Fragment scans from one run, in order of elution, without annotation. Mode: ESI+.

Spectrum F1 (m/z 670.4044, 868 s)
strong (>30%): 147.098 378.233 442.152
medium (5-30%): 73.064

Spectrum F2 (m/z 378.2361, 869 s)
strong (>30%): 120.080
medium (5-30%): 86.096 103.053

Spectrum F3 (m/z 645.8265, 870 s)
strong (>30%): 540.760 645.836
medium (5-30%): 70.065
weak (<5%): 211.130

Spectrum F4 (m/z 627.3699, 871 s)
strong (>30%): 187.105 215.104 328.189 399.216 512.301
medium (5-30%): 86.095 229.152 253.191 298.218 300.167 300.199 328.166 371.239 399.235 413.245 484.309 512.324 591.221
weak (<5%): 116.070 157.126

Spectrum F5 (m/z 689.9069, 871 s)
strong (>30%): 73.068 147.101 203.132 681.384 681.414 683.393

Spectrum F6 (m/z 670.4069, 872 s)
strong (>30%): 147.096 203.128
medium (5-30%): 86.101

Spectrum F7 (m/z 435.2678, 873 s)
strong (>30%): 164.109 212.129 230.136 277.192 351.222 381.233 399.254
medium (5-30%): 86.098 166.084 238.140 285.220 286.159 351.201 351.248 381.254 399.224 399.240
weak (<5%): 98.093

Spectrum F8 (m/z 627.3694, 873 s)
strong (>30%): 157.133 187.104 215.106 328.187 399.212 399.249 484.304 512.297 512.317
medium (5-30%): 69.073 86.096 116.069 157.126 187.114 300.156 300.199 311.158 396.241 413.258 627.367

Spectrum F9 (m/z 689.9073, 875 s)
strong (>30%): 147.102 335.171 681.400
medium (5-30%): 73.069 147.096 149.087 447.210 611.316

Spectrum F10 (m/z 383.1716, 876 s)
strong (>30%): 181.075 209.068 237.067
medium (5-30%): 84.079 347.160 365.150
weak (<5%): 127.054

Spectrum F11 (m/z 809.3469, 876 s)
strong (>30%): 493.191 694.280 791.345 809.353
medium (5-30%): 346.144 447.199 475.201 550.218 607.252 666.263 666.284 666.312 791.314
weak (<5%): 185.088

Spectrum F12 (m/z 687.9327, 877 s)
strong (>30%): 147.106 203.125 343.017 433.080 670.901
medium (5-30%): 75.048 147.096

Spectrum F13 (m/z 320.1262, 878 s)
strong (>30%): 70.068 120.080 189.037
medium (5-30%): 91.056

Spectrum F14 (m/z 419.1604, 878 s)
strong (>30%): 111.046 149.027 193.094 194.091 206.096 243.095 245.111 252.100 291.110 383.132 401.149
medium (5-30%): 83.052 205.087 206.081 231.093 245.096 257.112 259.076 259.096 353.106
weak (<5%): 71.084 258.079

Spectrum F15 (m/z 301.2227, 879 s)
strong (>30%): 70.064 116.074 130.065
medium (5-30%): 109.105

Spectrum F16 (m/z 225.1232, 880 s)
strong (>30%): 164.970 181.072 182.085 192.995 207.032 209.027
medium (5-30%): 116.990 120.992 127.056 134.919 154.062 154.068 166.977 211.021

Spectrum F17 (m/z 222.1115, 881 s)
strong (>30%): 77.042 87.046
medium (5-30%): 80.059 146.072

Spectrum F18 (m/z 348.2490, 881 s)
strong (>30%): 86.098 118.086 158.116
medium (5-30%): 186.109 186.122
weak (<5%): 90.060

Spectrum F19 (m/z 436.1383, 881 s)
strong (>30%): 149.026 376.114
medium (5-30%): 120.087 212.057 239.141 240.062 240.078 263.093 265.082 268.058 302.847 316.096 332.052 336.083 338.097 348.088 352.220 352.240 418.105 418.137 418.165 418.249

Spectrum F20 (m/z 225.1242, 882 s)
strong (>30%): 181.078 182.084 192.997 209.030
medium (5-30%): 135.008 154.063 177.976 183.092
weak (<5%): 166.984 167.070

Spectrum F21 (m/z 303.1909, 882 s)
strong (>30%): 86.098 158.116
medium (5-30%): 69.072 90.054 118.086 158.136 186.113
weak (<5%): 183.103

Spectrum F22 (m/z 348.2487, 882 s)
strong (>30%): 86.099 158.116
medium (5-30%): 102.053
weak (<5%): 69.067

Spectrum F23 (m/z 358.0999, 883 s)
strong (>30%): 317.073 341.095
medium (5-30%): 180.013 209.015 271.142 281.090 311.963

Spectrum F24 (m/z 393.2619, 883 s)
strong (>30%): 149.018 150.016 265.130 311.123 347.186
medium (5-30%): 84.960 120.079 150.029 150.980 168.036 234.165 393.258

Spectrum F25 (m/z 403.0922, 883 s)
strong (>30%): 385.087 403.091
medium (5-30%): 131.000 177.001 245.077 266.079 276.028 295.078 295.092 313.090 313.105 341.101 367.059 367.074 385.065
weak (<5%): 92.051 179.058 296.058 303.169 321.058 357.206

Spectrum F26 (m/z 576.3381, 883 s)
strong (>30%): 263.137 350.171 576.335
medium (5-30%): 70.067 86.097 157.094 185.097 199.178 227.174 314.203 332.165
weak (<5%): 166.088 185.085

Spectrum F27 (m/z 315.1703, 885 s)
strong (>30%): 153.105 190.122 315.168
medium (5-30%): 70.069 103.061 118.059 119.075 131.051 172.114

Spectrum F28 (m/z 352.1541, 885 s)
strong (>30%): 84.961 265.123 283.136 311.128
medium (5-30%): 150.981 151.079 198.044 222.123 282.153 329.124 329.139

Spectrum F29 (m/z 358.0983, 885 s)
strong (>30%): 317.071 341.094
medium (5-30%): 176.074 225.035 239.076 281.076 281.110 317.059

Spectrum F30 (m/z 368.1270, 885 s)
strong (>30%): 227.048 283.110 327.101
medium (5-30%): 83.956 140.017 142.031 165.993 166.963 168.973 209.166 223.021 223.063 265.080 279.089 281.088 299.106 327.074

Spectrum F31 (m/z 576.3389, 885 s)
strong (>30%): 263.139 350.175
medium (5-30%): 70.067 86.098 157.092 166.090 185.090 199.181 217.134 227.181 262.306 314.208 332.154 350.154 558.295 558.339 576.346
weak (<5%): 120.080

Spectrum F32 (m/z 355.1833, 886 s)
strong (>30%): 355.185
medium (5-30%): 73.047 222.952 250.968 266.993
weak (<5%): 267.010

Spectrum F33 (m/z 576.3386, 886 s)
strong (>30%): 263.140 350.176 576.330
medium (5-30%): 70.066 86.097 227.175 263.128 263.161
weak (<5%): 157.096

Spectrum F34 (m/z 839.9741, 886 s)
strong (>30%): 839.948 839.977
medium (5-30%): 840.357
weak (<5%): 839.461

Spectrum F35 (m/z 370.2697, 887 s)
strong (>30%): 86.096 144.101
medium (5-30%): 69.073 70.067 199.180 199.193

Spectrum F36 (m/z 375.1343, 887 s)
strong (>30%): 357.119
medium (5-30%): 73.048

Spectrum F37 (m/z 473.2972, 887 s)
strong (>30%): 248.061 473.293
medium (5-30%): 70.070 86.095 189.047
weak (<5%): 233.045

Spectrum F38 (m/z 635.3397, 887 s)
strong (>30%): 235.107 263.104 376.176 560.293
medium (5-30%): 185.139 402.188 461.266 489.251 489.276 532.285 560.314 635.331

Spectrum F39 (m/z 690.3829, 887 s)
strong (>30%): 429.271 690.392
medium (5-30%): 70.064 183.153 234.119

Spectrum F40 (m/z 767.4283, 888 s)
strong (>30%): 328.222 422.205 636.333 767.421
medium (5-30%): 169.135 197.128 198.087 284.167 353.181 415.255 440.212 519.250 537.264 608.330 608.362 749.414
weak (<5%): 225.125 256.166 543.310 618.317

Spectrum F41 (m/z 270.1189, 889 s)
strong (>30%): 143.073 154.067
medium (5-30%): 144.088 152.987 164.990 182.062

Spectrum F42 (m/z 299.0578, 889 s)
strong (>30%): 250.984 267.020 281.038 283.042
medium (5-30%): 57.075 73.047 86.092 160.997 178.974 196.999 206.925 207.037 209.032 255.066 263.042 266.999 283.062

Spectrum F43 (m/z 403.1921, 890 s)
strong (>30%): 295.087 385.078
medium (5-30%): 65.042 86.095 92.050 179.050 217.070 240.101 250.041 263.074 266.079 276.036 280.099 295.098 296.070 301.099 313.108 341.083 363.142 367.074 392.161 394.669

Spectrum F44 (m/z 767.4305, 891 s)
strong (>30%): 328.226 636.331 749.431 767.427
medium (5-30%): 101.072 169.132 197.130 198.085 284.142 353.187 412.212 415.256 422.187 422.206 440.215 519.244 537.297 608.344 618.301 749.415
weak (<5%): 408.188 415.279

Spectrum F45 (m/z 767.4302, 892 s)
strong (>30%): 328.229 636.339 767.430
medium (5-30%): 169.132 197.127 278.109 312.169 328.210 342.228 353.176 408.192 412.225 415.245 422.198 422.223 440.215 519.272 537.252 590.344 608.322 608.354 749.409

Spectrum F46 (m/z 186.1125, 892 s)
strong (>30%): 56.948 84.959
medium (5-30%): 55.937 84.084 97.967 130.154 140.143 158.116

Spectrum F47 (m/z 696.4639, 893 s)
strong (>30%): 227.172 244.130 340.251 340.262
medium (5-30%): 147.078 199.181 295.223 357.202 425.343 453.327 453.350 453.370

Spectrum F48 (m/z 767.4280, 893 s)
strong (>30%): 197.130 328.228 342.242 353.181 636.334 749.432
medium (5-30%): 157.096 169.128 422.197 422.217 505.239
weak (<5%): 185.089

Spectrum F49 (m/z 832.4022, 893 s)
strong (>30%): 832.397
medium (5-30%): 496.231 779.398
weak (<5%): 101.068 120.082 139.081 217.086 262.121 281.028 359.214 372.181 382.189 429.096 439.171 441.179 496.297 589.780 762.358 779.362

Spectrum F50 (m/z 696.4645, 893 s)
strong (>30%): 244.129 696.464
medium (5-30%): 86.099 147.076 199.182 227.166 227.180 340.238 340.256 425.344 453.333 453.350 586.738
weak (<5%): 357.207

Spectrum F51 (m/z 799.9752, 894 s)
strong (>30%): 791.448
medium (5-30%): 147.096 147.111 335.173 554.133 555.290 745.416 791.957
weak (<5%): 799.982

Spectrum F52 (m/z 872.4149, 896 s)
strong (>30%): 739.373
medium (5-30%): 212.100 269.126 372.195 416.194 427.179 429.210 444.201 484.203 501.238 631.237 640.296 640.333 872.411
weak (<5%): 283.174 323.169 340.192 487.262 694.355

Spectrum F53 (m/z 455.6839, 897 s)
strong (>30%): 291.135 317.117 375.176 455.681
medium (5-30%): 70.068 86.101 179.046 183.148 199.172 211.136 213.102 222.063 227.172 229.147 291.111 375.154 398.169 410.690
weak (<5%): 210.063 211.150

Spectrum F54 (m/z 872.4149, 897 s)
strong (>30%): 739.377 872.414
medium (5-30%): 212.103 269.126 372.189 416.193 444.212 484.204 501.232 640.296 640.322 648.301
weak (<5%): 368.186 515.269

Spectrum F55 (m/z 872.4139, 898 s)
strong (>30%): 739.374 872.421
medium (5-30%): 212.107 269.124 340.198 416.196 484.197 501.228 515.245 640.284 640.312 648.284 711.356 854.411 855.383
weak (<5%): 266.147 368.183 372.200 444.189 631.250 648.307 737.005

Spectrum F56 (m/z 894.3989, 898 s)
strong (>30%): 894.395
medium (5-30%): 733.392
weak (<5%): 617.257 733.344 876.383

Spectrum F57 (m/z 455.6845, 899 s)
strong (>30%): 227.176 398.167 455.689
medium (5-30%): 183.137 183.155 211.141 291.125 342.251 375.164 446.668
weak (<5%): 86.100 199.171 199.189 229.144 340.118

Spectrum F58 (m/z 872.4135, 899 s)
strong (>30%): 739.372
medium (5-30%): 212.106 269.122 368.189 371.162 416.190 444.211 484.198 501.236 515.272 612.300 648.301 854.392 855.424
weak (<5%): 444.187 640.292 855.368 855.397

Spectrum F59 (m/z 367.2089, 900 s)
strong (>30%): 148.096 158.081
medium (5-30%): 70.066

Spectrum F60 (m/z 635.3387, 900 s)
strong (>30%): 235.104 235.115 263.092 376.179 560.299
medium (5-30%): 86.098 184.095 263.110 489.282

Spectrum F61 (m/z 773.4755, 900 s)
strong (>30%): 773.473
medium (5-30%): 197.124 283.182 357.171 412.206
weak (<5%): 345.196

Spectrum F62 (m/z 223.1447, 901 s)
strong (>30%): 191.000 207.031
medium (5-30%): 73.047 118.996 133.012 160.953 162.968 164.982 175.981 188.980 209.015
weak (<5%): 115.000

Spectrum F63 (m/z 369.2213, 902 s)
strong (>30%): 70.064 181.093 184.997 226.050 238.992
medium (5-30%): 71.071 160.133 161.135

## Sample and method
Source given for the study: vinegar
MS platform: Agilent 5977B,  TripleTOF5600
Material: commercial vinegar
Study: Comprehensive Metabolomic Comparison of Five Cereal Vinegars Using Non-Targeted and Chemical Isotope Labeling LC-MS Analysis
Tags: GC-MS, LC-MS
MassIVE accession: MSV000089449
